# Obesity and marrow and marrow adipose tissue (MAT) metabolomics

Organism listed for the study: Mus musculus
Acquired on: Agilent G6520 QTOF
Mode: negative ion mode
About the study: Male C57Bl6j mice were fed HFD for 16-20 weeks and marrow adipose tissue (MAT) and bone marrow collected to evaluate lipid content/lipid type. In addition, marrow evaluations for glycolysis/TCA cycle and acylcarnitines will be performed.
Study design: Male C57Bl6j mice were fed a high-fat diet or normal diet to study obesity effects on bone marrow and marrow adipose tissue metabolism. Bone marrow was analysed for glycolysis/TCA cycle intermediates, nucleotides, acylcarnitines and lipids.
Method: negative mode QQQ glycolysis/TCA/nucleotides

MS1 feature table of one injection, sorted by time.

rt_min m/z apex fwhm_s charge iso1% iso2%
2.08 374.149 1.6e3 12 - - -
2.08 530.246 1.5e3 14 - - -
2.08 152.885 1.3e3 11 - - -
2.08 498.236 1.2e3 15 - - -
2.08 665.307 1.2e3 4 - - -
2.08 276.056 1.0e3 5 - - -
2.08 656.311 8.8e2 9 - - -
2.08 596.282 8.1e2 9 - - -
2.08 284.778 8.0e2 10 - - -
2.09 386.154 1.5e3 13 - - -
2.09 634.285 1.3e3 8 - - -
2.09 138.893 1.3e3 9 - - -
2.09 150.889 1.2e3 11 - - -
2.09 307.105 9.8e2 8 - - -
2.11 648.290 1.1e3 9 - - -
2.11 414.167 9.5e2 5 - - -
2.11 346.107 8.1e2 6 - - -
2.13 488.225 1.6e3 11 - - -
2.13 288.072 1.3e3 12 - - -
2.13 384.150 1.1e3 8 - - -
2.13 253.084 9.7e2 10 - - -
2.13 363.159 8.7e2 10 - - -
2.14 330.100 1.4e3 13 - - -
2.14 458.198 1.3e3 6 - - -
2.14 398.165 8.3e2 6 - - -
2.16 549.250 1.4e3 10 - - -
2.16 405.177 1.3e3 11 - - -
2.16 534.224 1.0e3 9 - - -
2.18 414.176 1.1e3 5 - - -
2.18 130.948 1.0e3 10 - - -
2.19 432.184 1.6e3 13 - - -
2.19 546.252 1.2e3 9 - - -
2.21 395.169 1.5e3 8 - - -
2.21 297.114 1.3e3 12 - - -
2.21 400.153 1.1e3 9 - - -
2.21 101.934 9.8e2 9 - - -
2.23 370.143 1.1e3 13 - - -
2.23 957.976 1.1e3 12 - - -
2.23 548.249 1.1e3 18 - - -
2.23 119.035 1.0e3 10 - - -
2.23 773.383 9.3e2 13 - - -
2.23 600.294 9.1e2 6 - - -
2.23 670.316 8.9e2 14 - - -
2.24 271.094 1.6e3 9 - - -
2.24 476.207 1.4e3 6 - - -
2.24 789.388 1.4e3 4 - - -
2.24 482.229 1.4e3 7 - - -
2.24 769.375 1.4e3 6 - - -
2.24 764.365 1.2e3 8 - - -
2.24 809.381 1.2e3 6 - - -
2.24 855.401 1.2e3 4 - - -
2.24 686.319 1.0e3 15 - - -
2.24 57.036 9.3e2 7 - - -
2.24 877.426 8.9e2 5 - - -
2.26 766.359 1.6e3 6 - - -
2.26 801.375 1.6e3 7 - - -
2.26 710.340 1.5e3 4 - - -
2.26 257.823 1.5e3 8 - - -
2.26 793.364 1.5e3 7 - - -
2.26 662.303 1.3e3 7 - - -
2.26 803.393 1.3e3 6 - - -
2.26 791.382 1.3e3 5 - - -
2.26 255.825 1.3e3 10 - - -
2.26 825.392 1.3e3 10 - - -
2.26 835.401 1.2e3 8 - - -
2.26 538.251 1.2e3 20 - - -
2.26 881.421 9.4e2 5 - - -
2.26 568.266 9.1e2 6 - - -
2.26 640.306 8.5e2 7 - - -
2.26 861.427 7.8e2 4 - - -
2.28 744.958 1.5e3 5 - - -
2.28 694.963 1.3e3 6 - - -
2.28 753.356 1.1e3 10 - - -
2.28 794.953 8.8e2 8 - - -
2.29 444.239 9.4e2 6 - - -
2.29 594.968 8.2e2 8 - - -
2.31 130.994 1.5e3 36 - - -
2.31 132.869 1.4e3 8 - - -
2.31 580.968 1.2e3 7 - - -
2.31 169.837 1.2e3 11 - - -
2.31 480.974 1.2e3 10 - - -
2.31 530.970 1.0e3 6 - - -
2.31 630.968 8.7e2 7 - - -
2.31 644.963 8.4e2 6 - - -
2.31 494.976 8.0e2 7 - - -
2.33 394.980 1.4e3 12 - - -
2.34 180.992 1.6e3 30 - - -
2.34 164.840 1.3e3 13 - - -
2.34 111.003 1.1e3 15 - - -
2.36 230.989 1.6e3 23 - - -
2.36 280.986 1.5e3 18 - - -
2.39 289.913 9.9e2 7 - - -
2.39 463.269 8.9e2 11 - - -
2.41 395.251 8.1e2 4 - - -
2.43 321.211 1.3e3 14 - - -
2.43 335.229 1.1e3 6 - - -
2.44 381.235 1.5e3 8 - - -
2.44 396.869 1.2e3 275 - - -
2.44 425.256 1.2e3 6 - - -
2.44 351.223 1.1e3 7 - - -
